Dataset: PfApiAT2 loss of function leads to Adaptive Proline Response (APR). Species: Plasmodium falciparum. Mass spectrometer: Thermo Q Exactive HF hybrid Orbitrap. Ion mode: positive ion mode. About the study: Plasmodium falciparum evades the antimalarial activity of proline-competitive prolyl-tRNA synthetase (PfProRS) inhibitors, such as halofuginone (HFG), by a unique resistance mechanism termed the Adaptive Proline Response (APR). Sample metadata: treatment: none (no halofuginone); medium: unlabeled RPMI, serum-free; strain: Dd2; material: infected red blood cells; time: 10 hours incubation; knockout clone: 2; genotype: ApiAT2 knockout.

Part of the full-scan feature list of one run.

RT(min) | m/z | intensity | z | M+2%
0.38 | 77.038 | 3.7e5 | - | -
0.38 | 212.074 | 1.3e6 | 1 | 16
0.38 | 236.070 | 6.4e5 | 1 | -
0.38 | 101.071 | 6.4e5 | - | -
0.38 | 210.058 | 4.3e5 | - | -
0.38 | 103.131 | 3.7e5 | - | -
0.38 | 116.082 | 3.3e5 | - | -
0.38 | 170.026 | 3.3e5 | - | -
0.38 | 196.169 | 1.5e6 | - | -
0.38 | 163.133 | 1.4e6 | - | -
0.38 | 80.948 | 6.5e5 | - | -
0.38 | 100.112 | 4.5e5 | - | -
0.38 | 284.330 | 4.4e5 | 1 | -
0.38 | 107.070 | 3.1e5 | - | -
0.38 | 194.154 | 2.6e5 | - | -
0.39 | 104.107 | 8.6e5 | - | -
0.39 | 520.508 | 2.4e5 | 1 | -
0.41 | 185.115 | 4.0e5 | - | -
0.45 | 144.982 | 5.9e5 | - | -
0.45 | 146.980 | 2.4e5 | - | -
0.46 | 104.107 | 4.1e5 | - | -
0.47 | 118.065 | 5.4e5 | - | -
0.48 | 130.159 | 6.6e5 | - | -
0.48 | 75.100 | 6.5e5 | - | -
0.50 | 130.159 | 7.1e5 | - | -
0.50 | 123.081 | 2.4e5 | - | -
0.51 | 296.045 | 9.9e5 | 1 | -
0.58 | 104.107 | 3.4e5 | - | -
0.60 | 130.159 | 7.0e5 | - | -
0.63 | 100.076 | 3.1e5 | - | -
0.66 | 123.081 | 2.4e5 | - | -
0.68 | 100.076 | 3.3e5 | - | -
0.71 | 107.070 | 2.4e5 | - | -
0.72 | 130.159 | 6.8e5 | - | -
0.72 | 123.081 | 2.5e5 | - | -
0.75 | 130.159 | 6.4e5 | - | -
0.75 | 114.092 | 3.7e5 | - | -
0.86 | 130.159 | 6.4e5 | - | -
0.90 | 250.987 | 9.9e5 | - | -
0.92 | 123.081 | 2.8e5 | 1 | -
0.92 | 114.092 | 3.8e5 | - | -
0.92 | 272.969 | 3.6e5 | - | -
0.94 | 265.003 | 3.5e5 | - | -
0.94 | 125.090 | 3.5e5 | - | -
0.95 | 100.076 | 4.2e5 | - | -
0.96 | 130.159 | 6.5e5 | - | -
0.97 | 223.988 | 3.4e5 | - | -
0.97 | 163.133 | 1.4e6 | - | -
1.01 | 123.081 | 2.9e5 | - | -
1.03 | 130.159 | 5.9e5 | - | -
1.07 | 130.159 | 6.2e5 | - | -
1.08 | 158.154 | 3.4e5 | - | -
1.08 | 118.065 | 5.4e5 | - | -
1.12 | 118.065 | 5.3e5 | - | -
1.12 | 171.149 | 4.8e5 | - | -
1.12 | 130.159 | 6.4e5 | - | -
1.17 | 118.065 | 5.3e5 | - | -
1.17 | 215.978 | 6.4e5 | 1 | -
1.18 | 369.351 | 6.3e5 | 1 | 5
1.19 | 356.066 | 6.7e5 | 1 | 5
1.20 | 320.315 | 3.5e5 | 1 | -
1.20 | 355.214 | 2.5e5 | - | -
1.21 | 292.284 | 3.6e5 | 1 | -
1.21 | 377.196 | 3.2e5 | 1 | -
1.21 | 275.258 | 6.7e5 | 1 | -
1.21 | 118.065 | 5.3e5 | - | -
1.22 | 123.081 | 4.5e5 | - | -
1.23 | 102.128 | 3.5e5 | - | -
1.23 | 392.373 | 3.1e5 | 1 | -
1.25 | 118.065 | 5.4e5 | - | -
1.26 | 364.341 | 1.4e6 | 1 | 3
1.26 | 336.310 | 1.1e6 | 1 | 3
1.26 | 421.222 | 6.1e5 | 1 | 4
1.26 | 466.280 | 2.4e5 | - | -
1.26 | 319.284 | 8.9e5 | 1 | -
1.26 | 416.267 | 5.8e5 | 1 | -
1.26 | 444.298 | 3.3e5 | 1 | -
1.29 | 74.096 | 2.2e6 | - | -
1.29 | 118.065 | 5.4e5 | - | -
1.29 | 114.092 | 3.8e5 | - | -
1.30 | 164.092 | 3.0e5 | - | -
1.33 | 436.399 | 2.4e5 | 1 | -
1.34 | 74.096 | 2.0e6 | - | -
1.34 | 488.325 | 3.8e5 | 1 | -
1.34 | 163.133 | 1.3e6 | - | -
1.34 | 408.368 | 8.5e5 | 1 | -
1.35 | 100.076 | 4.8e5 | - | -
1.35 | 363.310 | 3.2e5 | 1 | -
1.35 | 217.107 | 2.3e5 | - | -
1.35 | 380.336 | 6.4e5 | - | -
1.35 | 465.249 | 4.6e5 | 1 | -
1.35 | 460.293 | 6.8e5 | - | -
1.37 | 163.133 | 1.3e6 | - | -
1.37 | 230.140 | 5.3e5 | - | -
1.37 | 265.003 | 6.4e5 | - | -
1.38 | 146.081 | 2.7e5 | - | -
1.39 | 118.065 | 5.2e5 | - | -
1.39 | 100.076 | 4.7e5 | - | -
1.40 | 130.159 | 5.9e5 | - | -
1.44 | 118.065 | 5.2e5 | - | -
1.44 | 272.969 | 2.7e5 | - | -
1.44 | 250.987 | 1.4e6 | - | -
1.44 | 457.349 | 2.5e5 | 1 | -
1.47 | 452.394 | 6.1e5 | 1 | 6
1.47 | 532.351 | 2.5e5 | - | -
1.47 | 429.318 | 7.0e5 | 1 | 6
1.48 | 424.363 | 1.0e6 | 1 | 4
1.48 | 504.320 | 5.5e5 | 1 | -
1.48 | 114.092 | 3.6e5 | - | -
1.50 | 118.065 | 5.6e5 | - | -
1.51 | 214.085 | 3.8e5 | - | -
1.54 | 130.159 | 4.6e5 | - | -
1.55 | 99.864 | 3.0e5 | - | -
1.55 | 100.088 | 2.4e5 | 3 | -
1.58 | 74.096 | 8.3e5 | - | -
1.58 | 97.421 | 3.2e5 | - | -
1.58 | 97.197 | 3.0e5 | - | -
1.58 | 99.864 | 3.0e5 | - | -
1.60 | 766.653 | 2.6e5 | 1 | -
1.60 | 680.580 | 4.6e5 | 1 | -
1.61 | 678.564 | 2.7e5 | 1 | -
1.61 | 684.200 | 2.9e5 | 1 | 44
1.62 | 693.541 | 2.5e5 | 1 | -
1.62 | 654.566 | 4.1e5 | - | -
1.62 | 672.561 | 2.8e5 | - | -
1.63 | 680.478 | 1.4e6 | - | -
1.63 | 665.510 | 8.1e5 | 1 | -
1.63 | 667.527 | 6.4e5 | 1 | -
1.63 | 666.601 | 4.1e5 | 1 | -
1.63 | 623.561 | 3.9e5 | - | -
1.63 | 627.534 | 3.5e5 | 1 | -
1.63 | 269.226 | 3.4e5 | - | -
1.63 | 605.550 | 1.8e6 | 1 | 13
1.63 | 71.175 | 3.3e5 | - | -
1.63 | 591.534 | 2.4e5 | 1 | -
1.64 | 684.554 | 2.3e6 | - | -
1.64 | 689.589 | 1.8e6 | 1 | -
1.64 | 645.543 | 1.4e6 | 1 | -
1.64 | 621.545 | 9.3e5 | - | -
1.64 | 70.951 | 9.2e5 | - | -
1.64 | 624.555 | 8.1e5 | 1 | -
1.64 | 626.571 | 7.9e5 | - | -
1.64 | 361.273 | 7.4e5 | 1 | -
1.64 | 73.394 | 6.3e5 | - | -
1.64 | 648.555 | 4.9e5 | 1 | -
1.64 | 387.288 | 4.8e5 | 1 | -
1.64 | 363.288 | 4.4e5 | 1 | -
1.64 | 625.518 | 4.1e5 | - | -
1.64 | 610.183 | 3.8e5 | 1 | -
1.64 | 650.570 | 3.8e5 | 1 | -
1.64 | 671.560 | 3.7e5 | - | -
1.64 | 71.063 | 3.6e5 | - | -
1.64 | 73.618 | 3.3e5 | - | -
1.64 | 691.525 | 3.1e5 | - | -
1.64 | 73.170 | 2.6e5 | - | -
1.64 | 708.510 | 4.6e5 | 1 | -
1.64 | 327.288 | 5.0e5 | 1 | -
1.64 | 708.554 | 2.9e5 | 1 | -
1.64 | 73.505 | 2.5e5 | - | -
1.65 | 601.518 | 1.5e6 | 1 | -
1.65 | 644.531 | 1.2e6 | - | -
1.65 | 685.558 | 1.1e6 | - | -
1.65 | 682.538 | 8.2e5 | 1 | -
1.65 | 681.481 | 7.4e5 | - | -
1.65 | 620.532 | 7.1e5 | - | -
1.65 | 70.727 | 7.0e5 | - | -
1.65 | 263.236 | 6.2e5 | 1 | -
1.65 | 73.716 | 6.1e5 | - | -
1.65 | 622.545 | 4.9e5 | - | -
1.65 | 627.574 | 4.1e5 | - | -
1.65 | 70.950 | 3.0e5 | - | -
1.65 | 501.376 | 2.6e5 | - | -
1.65 | 70.839 | 2.6e5 | - | -
1.65 | 73.827 | 2.5e5 | - | -
1.65 | 641.511 | 1.7e6 | - | -
1.65 | 656.524 | 1.5e6 | - | -
1.65 | 575.502 | 9.8e5 | 1 | -
1.65 | 669.544 | 6.0e5 | 1 | -
1.65 | 70.503 | 4.8e5 | - | -
1.65 | 674.569 | 3.6e5 | - | -
1.65 | 603.314 | 3.1e5 | - | -
1.65 | 652.586 | 2.9e5 | - | -
1.65 | 629.550 | 2.7e5 | - | -
1.65 | 549.487 | 2.5e5 | - | -
1.66 | 595.529 | 8.5e5 | 1 | 14
1.66 | 335.257 | 5.4e5 | 1 | -
1.66 | 655.568 | 2.4e5 | 1 | -
1.66 | 619.529 | 1.4e6 | - | -
1.66 | 639.496 | 8.5e5 | 1 | -
1.66 | 496.420 | 6.5e5 | 1 | -
1.66 | 598.540 | 4.6e5 | - | -
1.66 | 606.510 | 4.4e5 | 1 | -
1.66 | 285.221 | 3.5e5 | - | -
1.66 | 582.508 | 3.1e5 | - | -
1.66 | 680.521 | 2.7e5 | - | -
1.67 | 608.524 | 2.2e6 | 1 | -
1.67 | 615.496 | 1.4e6 | 1 | -
1.67 | 584.524 | 9.0e5 | 1 | -
1.67 | 642.514 | 7.6e5 | - | -
1.67 | 657.527 | 7.0e5 | - | -
1.67 | 536.165 | 4.9e5 | 1 | 24
1.67 | 591.498 | 4.6e5 | 1 | -
1.67 | 599.503 | 4.4e5 | 1 | -
1.67 | 359.257 | 3.9e5 | - | -
1.67 | 630.509 | 3.6e5 | - | -
1.67 | 613.481 | 3.1e5 | 1 | -
1.67 | 593.513 | 3.0e5 | - | -
1.67 | 447.346 | 3.0e5 | 1 | -
1.67 | 676.549 | 2.6e5 | 1 | -
1.67 | 325.273 | 2.5e5 | - | -
1.67 | 575.283 | 7.6e5 | 1 | -
1.67 | 614.440 | 7.5e5 | - | -
1.67 | 70.810 | 7.3e5 | - | -
1.67 | 626.535 | 3.0e5 | - | -
1.67 | 70.809 | 2.4e5 | - | -
1.68 | 468.389 | 1.9e6 | 1 | 7
1.68 | 473.344 | 9.5e5 | 1 | -
1.68 | 72.702 | 5.3e5 | - | -
1.68 | 548.346 | 4.2e5 | 1 | -
1.68 | 642.473 | 2.4e5 | 1 | -
1.68 | 420.318 | 4.1e5 | - | -
1.69 | 399.346 | 2.7e5 | - | -
1.70 | 371.315 | 1.2e6 | 1 | -
1.70 | 462.324 | 5.0e5 | - | -
1.70 | 249.184 | 4.2e5 | - | -
1.70 | 263.046 | 2.8e5 | - | -
1.70 | 463.331 | 2.1e6 | 1 | 5
1.70 | 431.234 | 1.3e6 | 1 | -
1.70 | 420.276 | 5.7e5 | - | -
1.70 | 560.385 | 5.1e5 | 1 | -
1.70 | 545.350 | 5.0e5 | 1 | 21
1.70 | 615.444 | 3.2e5 | 1 | -
1.70 | 393.205 | 2.9e5 | - | -
1.70 | 518.339 | 2.7e5 | 1 | -
1.70 | 531.275 | 2.5e5 | 1 | -
1.72 | 530.442 | 9.5e5 | - | -
1.72 | 377.228 | 8.7e5 | 1 | 8
1.72 | 379.237 | 8.6e5 | 1 | -
1.72 | 420.331 | 5.9e5 | 1 | -
1.72 | 526.461 | 4.9e5 | 1 | -
1.72 | 474.312 | 3.9e5 | 1 | -
1.72 | 329.210 | 3.5e5 | - | -
1.72 | 502.316 | 3.4e5 | - | -
1.72 | 546.437 | 3.2e5 | - | -
1.72 | 682.361 | 2.8e5 | - | -
1.72 | 167.034 | 2.8e5 | - | -
1.72 | 430.294 | 2.8e5 | - | -
1.72 | 273.096 | 2.5e5 | - | -
1.72 | 172.115 | 1.5e6 | 1 | -
1.72 | 419.315 | 1.4e6 | - | -
1.72 | 329.159 | 1.3e6 | 1 | -
1.72 | 458.399 | 9.1e5 | 1 | -
1.72 | 431.351 | 3.4e5 | 1 | -
1.72 | 199.133 | 2.8e5 | - | -
1.72 | 259.154 | 2.7e5 | - | -
1.72 | 150.026 | 2.6e5 | - | -
1.73 | 413.265 | 3.7e5 | - | -
1.74 | 463.377 | 1.5e6 | 1 | -
1.74 | 544.421 | 3.7e5 | - | -
1.74 | 423.362 | 3.3e5 | - | -
1.74 | 345.256 | 3.1e5 | - | -
1.74 | 313.143 | 2.9e5 | - | -
1.74 | 369.124 | 2.5e5 | - | -
1.74 | 411.171 | 2.4e5 | - | -
1.74 | 390.336 | 1.1e6 | 1 | -
1.74 | 361.221 | 8.8e5 | - | -
1.74 | 205.086 | 4.7e5 | - | -
1.74 | 475.297 | 3.7e5 | 1 | -
1.74 | 337.143 | 3.4e5 | - | -
1.74 | 251.046 | 3.0e5 | - | -
1.74 | 438.321 | 3.0e5 | - | -
1.74 | 441.372 | 2.7e5 | - | -
1.75 | 279.159 | 1.0e6 | 1 | -
1.75 | 365.221 | 9.7e5 | 1 | -
1.75 | 116.053 | 7.0e5 | - | -
1.75 | 281.247 | 3.8e5 | - | -
1.75 | 321.241 | 3.4e5 | - | -
1.75 | 484.254 | 5.6e5 | - | -
1.75 | 518.405 | 5.1e5 | 1 | -
1.75 | 365.135 | 2.5e5 | - | -
1.76 | 343.153 | 6.6e5 | 1 | -
1.76 | 548.300 | 3.1e5 | - | -
1.76 | 321.166 | 3.1e5 | - | -
1.76 | 225.148 | 1.1e6 | 1 | -
1.76 | 299.257 | 9.6e5 | 1 | -
1.76 | 289.216 | 5.9e5 | 1 | -
1.76 | 355.299 | 5.4e5 | 1 | -
1.76 | 279.231 | 5.4e5 | - | -
1.76 | 540.447 | 4.6e5 | 1 | -
1.76 | 373.309 | 4.0e5 | - | -
1.76 | 305.247 | 3.8e5 | - | -
1.76 | 221.096 | 3.1e5 | - | -
1.76 | 370.258 | 3.0e5 | - | -
1.77 | 295.226 | 8.0e5 | 1 | -
1.77 | 330.263 | 6.4e5 | 1 | -
1.77 | 297.242 | 4.4e5 | 1 | -
1.77 | 322.273 | 3.4e5 | - | -
1.77 | 339.253 | 3.1e5 | - | -
1.77 | 277.216 | 2.6e5 | - | -
1.77 | 171.138 | 2.5e5 | - | -
1.77 | 545.402 | 3.0e5 | - | -
1.77 | 347.218 | 7.7e5 | 1 | -
1.77 | 149.059 | 4.8e5 | - | -
1.77 | 493.388 | 3.7e5 | - | -
1.77 | 495.404 | 2.9e5 | - | -
1.78 | 528.425 | 9.4e5 | 1 | -
1.78 | 467.372 | 5.6e5 | 1 | 23
1.78 | 358.200 | 4.1e5 | - | -
1.78 | 553.390 | 3.6e5 | 1 | -
1.78 | 245.138 | 3.3e5 | - | -
1.78 | 271.226 | 2.8e5 | - | -
1.78 | 523.360 | 2.8e5 | - | -
1.78 | 229.143 | 7.7e5 | - | -
1.78 | 507.365 | 6.4e5 | 1 | -
1.78 | 619.308 | 5.7e5 | 1 | -
1.78 | 531.444 | 3.6e5 | - | -
1.79 | 531.407 | 1.6e6 | 1 | -
1.79 | 502.410 | 1.6e6 | 1 | -
1.79 | 608.524 | 1.1e6 | - | -
1.79 | 517.371 | 1.1e6 | 1 | -
1.79 | 431.094 | 1.0e6 | 1 | -
1.79 | 516.426 | 4.0e5 | - | -
1.79 | 562.337 | 3.8e5 | - | -
1.79 | 488.394 | 3.3e5 | - | -
1.79 | 323.175 | 3.2e5 | - | -
1.79 | 81.070 | 3.1e5 | - | -
1.79 | 535.397 | 3.1e5 | - | -
1.79 | 593.513 | 2.8e5 | - | -
1.79 | 597.252 | 2.6e5 | - | -
1.79 | 622.546 | 4.1e5 | - | -
1.79 | 533.381 | 3.5e5 | 1 | -
1.79 | 576.506 | 3.3e5 | - | -
1.79 | 307.096 | 2.5e5 | - | -
1.79 | 269.226 | 2.4e5 | - | -
1.79 | 551.503 | 2.4e5 | - | -
1.80 | 584.524 | 1.5e6 | 1 | -
1.80 | 512.415 | 1.0e6 | 1 | -
1.80 | 311.257 | 9.3e5 | - | -
1.80 | 285.242 | 8.3e5 | 1 | 65
1.80 | 327.289 | 6.4e5 | 1 | -
1.80 | 109.101 | 6.3e5 | - | -
1.80 | 549.487 | 5.0e5 | 1 | -
1.80 | 365.319 | 4.8e5 | - | -
1.80 | 474.378 | 3.9e5 | - | -
1.80 | 325.273 | 3.8e5 | - | -
1.80 | 591.533 | 3.6e5 | 1 | -
1.80 | 563.502 | 2.9e5 | - | -
1.80 | 71.175 | 2.8e5 | - | -
1.80 | 95.085 | 2.6e5 | - | -
1.80 | 526.410 | 2.4e5 | - | -
1.80 | 187.148 | 2.4e5 | - | -
1.80 | 259.169 | 2.4e5 | - | -
1.80 | 643.526 | 2.6e6 | 1 | -
1.80 | 397.382 | 2.2e6 | 1 | -
1.80 | 605.550 | 2.1e6 | 1 | 13
1.80 | 223.988 | 2.0e6 | - | -
1.80 | 645.542 | 1.6e6 | 1 | -
1.80 | 265.003 | 1.5e6 | - | -
1.80 | 383.366 | 1.4e6 | 1 | -
1.80 | 595.529 | 1.3e6 | 1 | 12
1.80 | 375.216 | 1.0e6 | 1 | -
1.80 | 619.529 | 1.0e6 | 1 | -
1.80 | 135.117 | 1.0e6 | - | -
1.80 | 147.117 | 9.9e5 | - | -
1.80 | 121.101 | 9.4e5 | - | -
1.80 | 626.570 | 9.3e5 | 1 | -
1.80 | 319.153 | 9.2e5 | 1 | -
1.80 | 601.518 | 8.8e5 | 1 | -
1.80 | 598.540 | 8.7e5 | 1 | -
1.80 | 175.148 | 8.6e5 | - | -
1.80 | 594.160 | 7.5e5 | 1 | -
1.80 | 203.179 | 7.5e5 | - | -
1.80 | 664.586 | 7.1e5 | - | -
1.80 | 257.226 | 6.9e5 | 1 | -
1.80 | 70.951 | 5.8e5 | - | -
1.80 | 445.367 | 5.8e5 | 1 | -
1.80 | 533.358 | 5.8e5 | - | -
1.80 | 624.555 | 5.6e5 | 1 | -
1.80 | 233.226 | 5.0e5 | - | -
1.80 | 623.561 | 4.8e5 | - | -
1.80 | 259.241 | 4.8e5 | - | -
1.80 | 182.962 | 4.7e5 | - | -
1.80 | 582.508 | 4.1e5 | 1 | -
1.80 | 273.257 | 3.8e5 | - | -
1.80 | 285.257 | 3.6e5 | - | -
1.80 | 599.503 | 3.1e5 | - | -
1.80 | 70.727 | 3.0e5 | - | -
1.80 | 241.195 | 2.9e5 | - | -
1.80 | 265.252 | 2.6e5 | - | -
1.81 | 161.132 | 1.4e6 | 1 | -
1.81 | 243.210 | 1.1e6 | 1 | -
1.81 | 133.065 | 1.1e6 | - | -
1.81 | 395.366 | 9.2e5 | 1 | -
1.81 | 582.342 | 8.9e5 | 1 | -
1.81 | 200.972 | 6.8e5 | - | -
1.81 | 381.350 | 5.7e5 | 1 | -
1.81 | 569.315 | 5.4e5 | 1 | -
1.81 | 217.195 | 5.2e5 | - | -
1.81 | 205.195 | 4.5e5 | - | -
1.81 | 287.273 | 3.5e5 | - | -
